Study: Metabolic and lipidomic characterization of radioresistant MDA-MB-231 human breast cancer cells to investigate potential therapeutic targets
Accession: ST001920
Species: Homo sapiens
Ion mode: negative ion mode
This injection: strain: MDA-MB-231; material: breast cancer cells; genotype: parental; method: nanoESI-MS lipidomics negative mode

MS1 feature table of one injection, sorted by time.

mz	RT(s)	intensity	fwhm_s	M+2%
593.0	102	3.0e3	9	-
773.6	102	2.8e3	7	-
821.6	102	2.4e3	3	-
808.4	102	6.2e3	10	-
597.3	102	4.1e3	16	-
597.6	102	3.5e3	6	-
507.3	102	3.2e3	4	-
1061.3	102	2.4e3	1	-
789.2	102	6.3e3	4	-
538.3	102	5.2e3	1	-
534.1	102	4.5e3	11	-
759.2	102	4.3e3	2	-
556.3	102	3.8e3	2	-
836.2	102	3.3e3	1	-
1037.6	102	2.5e3	13	-
576.7	102	2.5e3	3	-
861.6	102	4.5e3	7	-
784.8	102	3.9e3	5	-
819.5	102	3.7e3	3	-
832.6	102	3.4e3	12	-
844.5	102	2.7e3	4	-
837.7	102	2.5e3	3	-
865.5	102	2.4e3	5	-
565.8	103	5.9e3	1	-
611.2	103	5.1e3	1	-
578.1	103	5.0e3	7	-
511.3	103	4.9e3	2	-
540.1	103	4.1e3	8	-
552.2	103	3.5e3	5	-
581.1	103	3.0e3	7	-
533.2	103	3.0e3	6	-
913.6	103	2.6e3	7	-
791.1	103	2.4e3	2	-
511.1	103	6.3e3	5	-
608.4	103	5.8e3	1	-
578.6	103	4.5e3	2	-
773.9	103	2.9e3	3	-
615.5	103	2.7e3	6	-
1037.8	103	2.5e3	5	-
538.1	103	6.1e3	9	-
818.4	103	5.6e3	5	-
833.5	103	3.9e3	4	-
576.0	103	3.6e3	3	-
633.0	103	3.6e3	7	-
863.6	103	5.6e3	3	-
836.5	103	4.2e3	6	-
746.6	103	2.8e3	6	-
772.5	103	2.5e3	3	-
838.4	103	2.4e3	7	-
747.6	103	6.6e3	2	-
809.7	103	4.0e3	10	-
606.3	103	3.5e3	6	-
883.6	103	2.9e3	4	-
1067.2	103	2.9e3	1	-
569.2	103	2.4e3	7	-
758.3	103	5.4e3	13	-
590.5	103	3.2e3	4	-
774.5	103	3.1e3	9	-
510.2	103	3.1e3	1	-
792.6	103	2.6e3	2	-
1038.5	103	2.5e3	6	-
508.5	103	3.9e3	7	-
748.4	103	3.6e3	1	-
600.0	103	3.1e3	5	-
716.5	103	2.7e3	5	-
835.0	103	2.6e3	3	-
557.2	103	5.2e3	4	-
776.6	103	3.9e3	6	-
614.0	103	3.8e3	11	-
805.6	103	3.7e3	4	-
861.4	103	3.4e3	2	-
814.6	103	2.4e3	7	-
610.9	104	6.2e3	13	-
612.1	104	5.0e3	7	-
596.7	104	3.7e3	1	-
1087.8	104	2.7e3	5	-
790.4	104	5.8e3	9	-
539.8	104	3.2e3	1	-
886.6	104	5.8e3	8	-
588.0	104	5.7e3	11	-
623.1	104	2.6e3	14	-
1014.1	104	2.6e3	3	-
537.7	104	5.8e3	1	-
718.6	104	5.1e3	5	-
750.5	104	4.0e3	4	-
552.2	104	3.8e3	4	-
775.6	104	3.5e3	2	-
722.6	104	3.3e3	4	-
816.4	104	3.0e3	11	-
1039.3	104	2.9e3	6	-
844.5	104	2.9e3	4	-
567.3	104	4.0e3	4	-
809.7	104	4.0e3	9	-
634.6	104	2.4e3	14	-
560.7	104	6.6e3	2	-
759.2	104	4.2e3	7	-
578.2	104	4.1e3	2	-
809.9	104	3.9e3	7	-
511.7	104	3.5e3	2	-
762.6	104	3.4e3	3	-
1086.2	104	3.0e3	1	-
812.6	104	2.5e3	4	-
1086.8	104	2.5e3	3	-
608.2	104	6.3e3	7	-
512.2	104	3.2e3	4	-
821.6	104	3.1e3	2	-
642.1	104	2.8e3	5	-
1061.8	104	2.5e3	2	-
811.3	104	2.4e3	7	-
593.7	104	6.5e3	1	-
611.6	104	5.0e3	5	-
592.1	104	4.7e3	8	-
550.2	104	3.6e3	9	-
507.3	104	2.5e3	3	-
748.6	105	4.6e3	2	-
888.7	105	3.9e3	1	-
580.3	105	3.8e3	6	-
889.8	105	3.6e3	1	-
804.4	105	3.2e3	7	-
783.6	105	3.1e3	7	-
722.6	105	2.9e3	7	-
1067.2	105	2.7e3	4	-
634.1	105	2.6e3	3	-
865.7	105	2.4e3	3	-
863.6	105	6.7e3	7	-
588.9	105	4.9e3	1	-
790.4	105	4.2e3	5	-
606.6	105	3.6e3	2	-
776.8	105	3.1e3	1	-
622.4	105	2.4e3	4	-
612.8	105	4.4e3	15	-
533.7	105	3.5e3	11	-
634.9	105	2.9e3	6	-
1062.8	105	2.8e3	14	-
556.3	105	2.7e3	5	-
512.2	105	2.5e3	5	-
872.6	105	2.4e3	8	-
887.7	105	6.5e3	1	-
559.3	105	6.2e3	1	-
837.5	105	3.1e3	2	-
719.6	105	3.1e3	3	-
615.1	105	3.0e3	10	-
640.1	105	2.8e3	6	-
777.6	105	2.6e3	6	-
804.8	105	2.4e3	3	-
1064.2	105	2.4e3	1	-
889.7	105	3.5e3	8	-
1012.6	105	2.5e3	7	-
633.5	105	2.5e3	2	-
886.6	105	5.8e3	7	-
556.9	105	5.8e3	4	-
818.5	105	4.6e3	4	-
589.0	105	4.6e3	10	-
607.5	105	4.0e3	4	-
810.3	105	3.8e3	7	-
1014.6	105	3.1e3	6	-
816.4	105	2.6e3	7	-
606.9	105	6.0e3	11	-
761.1	105	5.5e3	5	-
835.7	105	5.2e3	4	-
784.2	105	4.4e3	18	-
1040.6	105	3.6e3	6	-
775.6	105	3.2e3	2	-
635.1	105	3.2e3	3	-
716.6	105	2.9e3	1	-
776.6	106	3.5e3	4	-
552.2	106	3.2e3	5	-
774.6	106	3.0e3	4	-
864.6	106	2.9e3	6	-
567.1	106	5.4e3	13	-
819.4	106	3.9e3	8	-
859.6	106	2.6e3	4	-
1039.5	106	2.5e3	6	-
1070.1	106	2.5e3	1	-
559.7	106	5.1e3	3	-
510.2	106	4.5e3	6	-
578.6	106	3.6e3	2	-
549.2	106	2.8e3	14	-
622.5	106	2.4e3	24	-
1036.9	106	2.4e3	1	-
510.8	106	4.9e3	3	-
568.4	106	4.8e3	1	-
592.2	106	4.7e3	6	-
558.2	106	4.6e3	5	-
596.6	106	4.5e3	3	-
819.7	106	2.5e3	2	-
582.3	106	6.3e3	7	-
747.6	106	5.4e3	3	-
598.1	106	3.0e3	10	-
578.0	106	5.5e3	8	-
567.9	106	4.1e3	1	-
637.0	106	2.5e3	11	-
508.1	107	2.4e3	5	-
748.6	107	4.2e3	4	-
750.7	107	3.0e3	4	-
568.1	107	5.3e3	12	-
557.6	107	3.2e3	2	-
831.5	107	3.0e3	6	-
511.4	107	5.2e3	2	-
617.1	107	3.1e3	9	-
